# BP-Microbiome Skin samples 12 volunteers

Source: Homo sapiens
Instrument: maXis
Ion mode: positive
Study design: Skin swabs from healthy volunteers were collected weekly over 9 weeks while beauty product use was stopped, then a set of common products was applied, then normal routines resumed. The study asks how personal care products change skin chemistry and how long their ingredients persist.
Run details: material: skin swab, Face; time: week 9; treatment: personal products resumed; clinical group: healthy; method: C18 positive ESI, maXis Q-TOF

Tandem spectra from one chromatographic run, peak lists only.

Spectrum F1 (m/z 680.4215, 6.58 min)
89.057: I = 409 / 133.087: I = 417 / 177.127: I = 455 / 193.161: I = 402 / 223.138: I = 402 / 226.955: I = 439 /
249.218: I = 530 / 284.334: I = 561 / 288.931: I = 477 / 312.843: I = 470 / 369.227: I = 409 / 384.189: I = 409 /
397.361: I = 477 / 437.294: I = 462 / 503.330: I = 417 / 600.476: I = 1000 / 601.469: I = 659 / 678.482: I = 568

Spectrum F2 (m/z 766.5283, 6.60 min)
90.066: I = 482 / 133.088: I = 461 / 210.889: I = 525 / 229.158: I = 411 / 237.150: I = 482 / 259.169: I = 475 /
273.139: I = 440 / 293.207: I = 404 / 373.229: I = 489 / 428.340: I = 454 / 436.205: I = 411 / 447.172: I = 482 /
515.249: I = 418 / 688.547: I = 617 / 692.469: I = 511 / 699.375: I = 418 / 703.371: I = 404 / 766.536: I = 1000

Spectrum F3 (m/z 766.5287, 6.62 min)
154.118: I = 659 / 180.105: I = 1000 / 238.128: I = 871 / 265.156: I = 659 / 283.071: I = 553 / 291.220: I = 647 /
307.232: I = 565 / 365.117: I = 624 / 420.142: I = 624 / 423.245: I = 753 / 425.210: I = 635 / 472.097: I = 894 /
668.357: I = 694 / 671.372: I = 588 / 699.422: I = 706 / 743.040: I = 659 / 746.973: I = 635 / 766.532: I = 917

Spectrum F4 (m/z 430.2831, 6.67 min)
89.063: I = 159 / 95.080: I = 143 / 97.064: I = 194 / 129.057: I = 124 / 133.088: I = 141 / 151.096: I = 364 /
166.056: I = 122 / 183.210: I = 154 / 187.116: I = 117 / 221.111: I = 150 / 251.183: I = 145 / 271.205: I = 120 /
325.331: I = 249 / 333.301: I = 1000 / 334.304: I = 267 / 351.332: I = 122 / 415.178: I = 124 / 428.366: I = 214

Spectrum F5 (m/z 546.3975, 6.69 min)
97.064: I = 497 / 125.004: I = 437 / 133.089: I = 695 / 149.134: I = 417 / 191.110: I = 397 / 204.995: I = 464 /
239.180: I = 450 / 247.208: I = 589 / 285.182: I = 404 / 329.205: I = 722 / 397.396: I = 537 / 427.028: I = 457 /
452.316: I = 430 / 480.226: I = 510 / 503.218: I = 397 / 529.370: I = 1000 / 530.366: I = 470 / 530.408: I = 497

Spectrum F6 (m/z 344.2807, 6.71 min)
85.112: I = 533 / 106.053: I = 1000 / 113.097: I = 738 / 117.056: I = 508 / 123.122: I = 524 / 146.108: I = 623 /
149.101: I = 467 / 161.095: I = 475 / 163.079: I = 524 / 167.109: I = 508 / 173.133: I = 517 / 259.208: I = 492 /
277.214: I = 910 / 278.219: I = 500 / 295.233: I = 615 / 307.218: I = 590 / 309.243: I = 697 / 327.335: I = 517

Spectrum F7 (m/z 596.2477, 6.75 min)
105.033: I = 144 / 133.084: I = 192 / 149.061: I = 1000 / 153.128: I = 167 / 163.009: I = 195 / 163.076: I = 503 /
175.145: I = 169 / 193.130: I = 158 / 221.120: I = 271 / 222.117: I = 229 / 271.136: I = 209 / 293.170: I = 240 /
340.217: I = 206 / 341.107: I = 172 / 399.136: I = 167 / 440.183: I = 164 / 579.320: I = 181 / 593.399: I = 161

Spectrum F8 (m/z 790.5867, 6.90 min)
89.057: I = 135 / 90.062: I = 109 / 117.091: I = 296 / 133.084: I = 729 / 177.114: I = 189 / 179.121: I = 147 /
221.182: I = 120 / 283.175: I = 115 / 383.216: I = 120 / 415.243: I = 124 / 426.314: I = 109 / 427.206: I = 139 /
484.125: I = 151 / 603.364: I = 109 / 751.404: I = 113 / 773.558: I = 135 / 787.472: I = 116 / 790.589: I = 1000

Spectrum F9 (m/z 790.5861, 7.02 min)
89.059: I = 230 / 93.073: I = 299 / 117.092: I = 222 / 133.083: I = 330 / 137.139: I = 234 / 151.110: I = 234 /
177.115: I = 502 / 373.203: I = 211 / 395.003: I = 238 / 403.275: I = 218 / 441.260: I = 238 / 460.294: I = 234 /
461.131: I = 215 / 462.998: I = 234 / 581.398: I = 241 / 787.438: I = 222 / 787.475: I = 241 / 790.586: I = 1000

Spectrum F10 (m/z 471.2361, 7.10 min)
133.086: I = 61 / 135.093: I = 61 / 142.936: I = 122 / 181.096: I = 64 / 189.161: I = 61 / 265.162: I = 74 /
269.247: I = 69 / 271.205: I = 82 / 271.227: I = 73 / 283.242: I = 60 / 299.191: I = 69 / 362.221: I = 60 /
363.220: I = 87 / 380.233: I = 74 / 435.305: I = 68 / 452.176: I = 64 / 462.335: I = 80 / 471.239: I = 1000

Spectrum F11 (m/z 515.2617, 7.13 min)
135.104: I = 75 / 137.131: I = 69 / 139.075: I = 81 / 146.096: I = 93 / 178.901: I = 78 / 201.160: I = 69 /
215.093: I = 70 / 230.071: I = 97 / 311.303: I = 74 / 328.246: I = 74 / 385.261: I = 75 / 391.282: I = 105 /
395.323: I = 79 / 411.133: I = 69 / 417.393: I = 69 / 463.318: I = 84 / 513.353: I = 114 / 515.259: I = 1000

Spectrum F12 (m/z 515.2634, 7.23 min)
87.041: I = 66 / 89.063: I = 80 / 111.115: I = 65 / 133.087: I = 154 / 149.137: I = 66 / 177.111: I = 66 /
209.115: I = 68 / 240.149: I = 88 / 243.216: I = 77 / 303.182: I = 78 / 341.237: I = 73 / 395.319: I = 83 /
399.289: I = 87 / 435.368: I = 214 / 435.446: I = 81 / 460.942: I = 76 / 513.349: I = 111 / 515.261: I = 1000
